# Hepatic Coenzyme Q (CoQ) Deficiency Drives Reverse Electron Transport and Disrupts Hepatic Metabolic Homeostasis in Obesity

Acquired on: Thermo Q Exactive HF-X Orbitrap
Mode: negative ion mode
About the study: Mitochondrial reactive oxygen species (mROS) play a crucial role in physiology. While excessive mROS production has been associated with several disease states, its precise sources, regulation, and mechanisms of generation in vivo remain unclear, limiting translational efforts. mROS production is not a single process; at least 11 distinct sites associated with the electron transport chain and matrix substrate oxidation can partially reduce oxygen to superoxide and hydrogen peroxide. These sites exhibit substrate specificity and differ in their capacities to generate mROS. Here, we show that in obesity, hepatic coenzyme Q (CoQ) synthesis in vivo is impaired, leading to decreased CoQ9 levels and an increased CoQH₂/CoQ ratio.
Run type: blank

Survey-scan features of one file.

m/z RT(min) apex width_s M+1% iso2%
180.840 8.43 7.7e3 51 - -
141.047 8.46 3.8e4 26 - -
532.983 8.46 1.1e4 39 - -
148.950 8.46 5.7e3 22 - -
127.897 8.48 5.4e4 99 - -
444.963 8.48 5.0e4 57 - -
468.924 8.48 3.6e4 157 - -
300.010 8.48 2.7e4 55 - -
526.966 8.48 2.6e4 55 - -
387.026 8.48 2.5e4 52 - -
568.977 8.48 2.1e4 45 - -
217.061 8.48 1.4e4 28 - -
147.030 8.48 1.1e4 29 - -
236.992 8.48 9.2e3 63 - -
163.908 8.48 8.6e3 32 - -
422.005 8.48 6.9e3 11 - -
141.110 8.48 6.9e3 10 - -
212.075 8.48 6.6e3 13 - -
141.043 8.48 6.3e3 23 - -
486.974 8.51 5.2e4 51 - -
504.918 8.51 1.9e4 37 - -
558.858 8.51 1.3e4 39 - -
492.990 8.51 1.1e4 84 - -
323.971 8.51 1.1e4 90 - -
98.990 8.51 9.4e3 85 - -
224.993 8.51 9.3e3 46 - -
143.024 8.51 7.9e3 21 - -
264.946 8.51 7.8e3 13 - -
405.974 8.51 7.6e3 14 - -
219.010 8.51 6.8e3 26 - -
116.900 8.51 6.8e3 17 - -
217.120 8.51 6.6e3 47 - -
140.986 8.53 4.8e4 9 - -
224.024 8.53 1.5e4 24 - -
592.938 8.53 1.4e4 42 - -
182.922 8.53 1.1e4 49 - -
616.899 8.53 8.2e3 25 - -
197.093 8.53 7.7e3 28 - -
610.883 8.53 7.3e3 11 - -
574.994 8.53 6.0e3 19 - -
428.932 8.56 5.2e4 167 - -
218.999 8.56 3.4e4 54 - -
534.896 8.56 2.1e4 31 - -
141.078 8.56 2.0e4 18 - -
216.945 8.56 1.7e4 32 - -
171.066 8.56 1.5e4 10 - -
340.002 8.56 1.4e4 58 - -
556.944 8.56 1.3e4 29 - -
219.999 8.56 1.1e4 24 - -
257.016 8.56 1.0e4 32 - -
608.970 8.56 1.0e4 44 - -
344.958 8.56 1.0e4 18 - -
329.988 8.56 9.2e3 18 - -
338.774 8.56 9.1e3 24 - -
159.887 8.56 8.6e3 50 - -
116.906 8.56 8.2e3 37 - -
202.029 8.56 7.8e3 52 - -
375.996 8.56 7.1e3 15 - -
180.935 8.56 6.7e3 14 - -
194.857 8.56 6.5e3 19 - -
203.853 8.58 1.1e4 47 - -
155.033 8.58 1.0e4 31 - -
576.802 8.58 9.4e3 11 - -
368.920 8.58 7.5e3 21 - -
545.015 8.60 9.3e3 45 - -
98.956 8.60 8.2e3 8 - -
246.848 8.60 8.2e3 26 - -
138.971 8.60 6.9e3 24 - -
398.954 8.62 2.1e4 51 - -
141.078 8.62 1.8e4 39 - -
427.019 8.62 1.6e4 37 - -
552.840 8.62 1.1e4 21 - -
185.119 8.62 1.1e4 51 - -
264.161 8.62 7.4e3 8 - -
158.989 8.62 6.9e3 17 - -
176.989 8.62 5.9e3 10 - -
178.986 8.65 1.5e4 65 - -
586.921 8.65 1.3e4 48 - -
354.925 8.65 6.1e3 11 - -
159.894 8.67 1.3e4 32 - -
358.935 8.67 7.9e3 8 - -
445.967 8.69 5.5e3 12 - -
141.048 8.72 3.8e4 22 - -
217.062 8.72 1.5e4 41 - -
299.912 8.72 9.8e3 10 - -
213.186 8.72 8.9e3 105 - -
178.816 8.72 8.1e3 7 - -
334.778 8.72 7.6e3 56 - -
540.913 8.72 6.3e3 10 - -
179.038 8.74 5.2e4 8 - -
230.767 8.74 2.0e4 32 - -
290.971 8.74 1.6e4 49 - -
270.850 8.74 8.4e3 38 - -
306.910 8.74 7.1e3 15 - -
538.999 8.74 6.3e3 8 - -
330.964 8.74 6.0e3 12 - -
232.764 8.76 2.5e4 31 - -
140.956 8.76 1.4e4 22 - -
644.963 8.76 1.2e4 41 - -
283.029 8.76 1.2e4 51 - -
274.940 8.76 1.0e4 46 - -
216.946 8.76 9.6e3 10 - -
602.952 8.76 9.2e3 46 - -
248.847 8.76 7.5e3 20 - -
137.072 8.76 6.5e3 31 - -
374.992 8.79 4.5e4 46 - -
414.985 8.79 2.5e4 42 - -
422.915 8.79 2.2e4 57 - -
116.900 8.79 7.3e3 10 - -
378.934 8.79 5.7e3 10 - -
500.816 8.79 5.4e3 18 - -
372.865 8.79 5.2e3 10 - -
313.897 8.79 5.2e3 10 - -
421.002 8.81 5.3e4 52 - -
463.012 8.81 3.5e4 44 - -
234.762 8.81 2.1e4 29 - -
456.996 8.81 2.0e4 45 - -
480.957 8.81 1.8e4 41 - -
202.027 8.81 1.7e4 55 - -
496.988 8.81 1.6e4 33 - -
520.949 8.81 1.5e4 48 - -
462.907 8.81 1.4e4 59 - -
528.879 8.81 1.4e4 59 - -
552.840 8.81 1.0e4 14 - -
202.988 8.81 8.1e3 38 - -
182.922 8.81 7.8e3 12 - -
216.829 8.81 7.2e3 14 - -
180.935 8.81 7.2e3 15 - -
405.974 8.81 7.0e3 8 - -
232.928 8.81 6.9e3 8 - -
234.959 8.81 6.7e3 15 - -
206.943 8.81 6.3e3 18 - -
578.991 8.81 6.3e3 7 - -
240.875 8.81 5.7e3 12 - -
156.943 8.83 4.9e4 18 - -
332.982 8.83 2.3e4 53 - -
380.904 8.83 1.5e4 62 - -
116.918 8.83 1.5e4 64 - -
382.013 8.83 1.2e4 49 - -
302.999 8.83 7.9e3 34 - -
120.020 8.83 7.8e3 21 - -
150.948 8.83 7.5e3 12 - -
236.759 8.83 7.2e3 14 - -
159.103 8.83 6.0e3 17 - -
192.959 8.83 5.8e3 10 - -
158.909 8.85 2.9e4 58 - -
438.946 8.85 2.6e4 42 - -
356.943 8.85 1.4e4 56 - -
544.910 8.85 1.1e4 57 - -
157.006 8.85 7.2e3 35 - -
138.971 8.85 6.6e3 17 - -
503.005 8.88 1.2e4 59 - -
538.999 8.88 7.4e3 9 - -
238.946 8.88 5.9e3 14 - -
217.063 8.90 1.0e4 16 - -
486.869 8.90 9.2e3 45 - -
562.960 8.95 1.6e4 45 - -
287.977 8.95 6.9e3 6 - -
218.943 8.95 6.2e3 10 - -
187.098 8.97 2.2e4 38 - -
181.960 8.97 5.8e3 19 - -
212.801 8.97 5.3e3 6 - -
195.914 9.00 8.6e3 23 - -
558.858 9.00 6.8e3 9 - -
173.082 9.02 1.7e4 12 - -
98.956 9.02 1.3e4 24 - -
116.900 9.02 1.2e4 23 - -
133.985 9.02 9.1e3 24 - -
144.067 9.02 5.9e3 8 - -
136.975 9.02 5.9e3 6 - -
105.019 9.02 4.8e3 6 - -
114.902 9.05 2.7e4 28 - -
187.061 9.05 8.8e3 37 - -
94.976 9.05 7.5e3 10 - -
116.899 9.05 7.3e3 14 - -
143.035 9.05 6.6e3 8 - -
115.004 9.07 4.1e4 9 - -
254.927 9.10 2.5e4 9 - -
297.882 9.10 2.0e4 9 - -
129.020 9.10 1.4e4 13 - -
145.914 9.10 1.4e4 26 - -
254.949 9.10 1.2e4 19 - -
454.833 9.10 1.2e4 6 - -
315.927 9.10 1.1e4 11 - -
135.030 9.10 1.1e4 17 - -
358.935 9.10 1.1e4 24 - -
173.046 9.10 8.7e3 16 - -
394.904 9.10 8.4e3 10 - -
203.093 9.10 7.4e3 9 - -
189.077 9.10 7.0e3 9 - -
297.937 9.12 5.3e4 9 - -
182.938 9.12 5.3e4 7 - -
78.966 9.12 5.2e4 16 - -
256.922 9.12 4.7e4 7 - -
100.969 9.12 4.6e4 14 - -
262.948 9.12 4.5e4 9 - -
262.910 9.12 4.1e4 6 - -
382.843 9.12 4.0e4 6 - -
317.922 9.12 3.8e4 10 - -
294.887 9.12 3.7e4 10 - -
198.990 9.12 3.6e4 23 - -
160.934 9.12 3.5e4 7 - -
175.953 9.12 3.5e4 16 - -
295.941 9.12 3.4e4 9 - -
202.982 9.12 3.2e4 9 - -
372.865 9.12 3.1e4 9 - -
277.875 9.12 3.0e4 9 - -
258.957 9.12 2.8e4 9 - -
299.878 9.12 2.8e4 6 - -
198.897 9.12 2.7e4 7 - -
342.921 9.12 2.5e4 6 - -
315.893 9.12 2.5e4 10 - -
278.870 9.12 2.5e4 7 - -
436.823 9.12 2.4e4 6 - -
159.894 9.12 2.4e4 9 - -
340.926 9.12 2.4e4 7 - -
456.829 9.12 2.4e4 7 - -
438.818 9.12 2.3e4 6 - -
276.931 9.12 2.3e4 22 - -
516.796 9.12 2.2e4 6 - -
356.848 9.12 2.1e4 7 - -
338.930 9.12 2.1e4 7 - -
282.954 9.12 2.0e4 7 - -
197.902 9.12 2.0e4 9 - -
400.892 9.12 1.9e4 7 - -
434.827 9.12 1.9e4 6 - -
299.933 9.12 1.9e4 7 - -
299.912 9.12 1.9e4 10 - -
224.948 9.12 1.8e4 7 - -
259.918 9.12 1.7e4 7 - -
300.930 9.12 1.6e4 6 - -
432.830 9.12 1.6e4 9 - -
284.914 9.12 1.4e4 6 - -
85.008 9.12 1.3e4 9 - -
261.913 9.12 1.2e4 6 - -
337.849 9.12 1.2e4 7 - -
290.904 9.12 1.2e4 9 - -
216.910 9.12 1.2e4 6 - -
157.943 9.12 1.1e4 9 - -
334.846 9.12 9.5e3 9 - -
138.946 9.12 9.4e3 16 - -
192.879 9.12 9.3e3 26 - -
388.913 9.12 6.7e3 14 - -
440.938 9.12 6.0e3 18 - -
143.015 9.12 5.9e3 14 - -
96.936 9.12 5.3e3 20 - -
301.908 9.15 3.7e4 9 - -
98.956 9.15 2.8e4 11 - -
319.918 9.15 2.4e4 9 - -
306.910 9.15 1.9e4 13 - -
161.046 9.15 1.9e4 12 - -
313.897 9.15 1.6e4 13 - -
261.952 9.15 1.5e4 9 - -
194.928 9.15 1.2e4 25 - -
295.887 9.15 9.2e3 7 - -
174.913 9.15 7.5e3 36 - -
282.948 9.17 3.1e4 16 - -
176.895 9.17 2.4e4 30 - -
165.041 9.17 2.0e4 20 - -
178.963 9.17 1.8e4 13 - -
97.976 9.17 1.8e4 16 - -
239.945 9.17 1.7e4 10 - -
224.907 9.17 1.1e4 13 - -
264.899 9.17 9.8e3 11 - -
195.051 9.17 9.7e3 22 - -
346.902 9.17 8.4e3 13 - -
316.925 9.17 8.1e3 14 - -
237.950 9.17 6.0e3 13 - -
293.946 9.17 5.8e3 32 - -
252.890 9.17 5.4e3 10 - -
240.938 9.19 2.2e4 16 - -
147.030 9.19 2.2e4 13 - -
322.941 9.19 1.5e4 13 - -
142.979 9.19 1.0e4 14 - -
130.088 9.19 6.7e3 9 - -
133.014 9.24 4.0e4 20 - -
103.004 9.24 3.7e4 17 - -
116.900 9.24 1.3e4 9 - -
180.924 9.24 1.2e4 20 - -
278.001 9.24 8.3e3 19 - -
224.024 9.24 5.9e3 7 - -
197.093 9.26 7.9e3 31 - -
88.988 9.28 1.9e4 32 - -
210.932 9.28 6.9e3 6 - -
159.894 9.34 4.0e4 15 - -
194.858 9.34 9.9e3 9 - -
311.902 9.34 8.3e3 19 - -
318.848 9.36 1.9e4 16 - -
312.850 9.36 1.1e4 21 - -
213.186 9.36 8.6e3 27 - -
270.850 9.36 6.7e3 26 - -
356.943 9.36 6.1e3 10 - -
146.966 9.39 4.1e4 17 - -
215.056 9.39 7.7e3 10 - -
197.998 9.39 7.2e3 20 - -
134.973 9.41 3.3e4 18 - -
116.951 9.41 1.9e4 10 - -
202.904 9.41 1.4e4 11 - -
164.978 9.41 1.0e4 30 - -
314.848 9.41 7.1e3 7 - -
212.075 9.41 6.8e3 22 - -
156.895 9.43 5.7e4 14 - -
160.893 9.43 5.6e4 16 - -
159.894 9.43 5.3e4 11 - -
158.893 9.43 3.8e4 11 - -
161.894 9.43 3.4e4 14 - -
164.896 9.43 3.3e4 16 - -
177.903 9.43 2.8e4 25 - -
316.848 9.43 1.3e4 31 - -
94.964 9.43 1.3e4 52 - -
368.920 9.43 1.2e4 25 - -
241.871 9.43 1.1e4 17 - -
158.127 9.43 9.1e3 107 - -
171.911 9.43 8.5e3 23 - -
201.905 9.43 8.3e3 10 - -
191.020 9.43 7.3e3 20 - -
148.950 9.43 6.5e3 26 - -
194.856 9.46 3.2e4 23 - -
218.942 9.46 3.0e4 24 - -
220.914 9.46 3.0e4 21 - -
204.904 9.46 1.7e4 13 - -
316.927 9.46 1.6e4 13 - -
284.920 9.46 1.4e4 11 - -
207.927 9.46 1.2e4 13 - -
482.871 9.46 1.1e4 10 - -
550.927 9.46 9.7e3 25 - -
137.061 9.46 9.1e3 9 - -
356.848 9.46 7.0e3 11 - -
234.959 9.48 3.5e4 25 - -
100.926 9.48 2.3e4 34 - -
156.921 9.48 1.8e4 28 - -
187.906 9.48 1.6e4 27 - -
135.895 9.48 1.4e4 15 - -
315.849 9.48 1.4e4 16 - -
244.875 9.48 9.2e3 24 - -
334.846 9.48 8.9e3 14 - -
198.932 9.48 8.8e3 14 - -
273.891 9.50 4.1e4 39 - -
136.892 9.50 3.9e4 21 - -
200.893 9.50 3.3e4 17 - -
146.909 9.50 3.2e4 199 - -
193.911 9.50 2.5e4 23 - -
141.921 9.50 2.3e4 25 - -
138.911 9.50 2.1e4 14 - -
122.022 9.50 2.0e4 32 - -
276.943 9.50 1.3e4 57 - -
140.956 9.50 1.1e4 53 - -
290.894 9.50 1.1e4 34 - -
133.985 9.50 8.7e3 42 - -
159.103 9.50 7.9e3 19 - -
283.029 9.50 7.4e3 16 - -
200.174 9.50 7.2e3 12 - -
351.861 9.53 3.9e4 24 - -
428.838 9.53 2.2e4 28 - -
430.834 9.53 2.0e4 20 36 -
462.907 9.53 1.2e4 13 - -
504.918 9.53 1.2e4 19 - -
296.900 9.53 9.6e3 17 - -
260.906 9.53 9.2e3 20 - -
116.952 9.55 2.3e4 21 - -
194.957 9.55 1.9e4 34 - -
216.854 9.55 1.6e4 14 - -
392.908 9.55 1.4e4 24 - -
492.886 9.55 1.0e4 18 - -
364.873 9.55 9.5e3 18 - -
356.977 9.55 9.2e3 20 - -
195.281 9.55 7.1e3 11 - -
116.975 9.58 1.4e4 25 - -
97.931 9.58 1.1e4 32 - -
177.895 9.58 9.2e3 20 - -
224.024 9.58 7.3e3 13 - -
173.119 9.60 8.8e3 38 - -
127.001 9.62 6.8e3 11 - -
368.871 9.64 1.5e4 20 - -
157.872 9.64 1.1e4 12 - -
392.881 9.64 1.0e4 8 - -
172.999 9.64 9.9e3 37 - -
178.934 9.64 6.7e3 14 - -
275.887 9.64 6.4e3 11 - -
287.977 9.66 9.3e3 32 - -
354.925 9.66 9.1e3 41 - -
334.896 9.69 3.6e4 184 - -
182.989 9.69 3.4e4 196 - -
255.881 9.69 3.1e4 39 - -
116.906 9.69 2.3e4 18 - -
400.868 9.69 1.8e4 57 - -
140.925 9.69 1.5e4 10 - -
159.010 9.69 1.3e4 22 - -
98.956 9.69 1.2e4 22 - -
141.078 9.69 1.1e4 71 - -
172.916 9.69 1.1e4 51 - -
180.840 9.69 1.1e4 120 - -
429.838 9.69 1.0e4 11 - -
306.910 9.69 1.0e4 12 - -
333.858 9.69 8.8e3 42 - -
244.963 9.69 8.7e3 19 - -
123.020 9.69 6.9e3 22 - -
149.109 9.71 4.7e4 195 - -
268.925 9.71 1.8e4 59 - -
80.012 9.71 1.7e4 44 - -
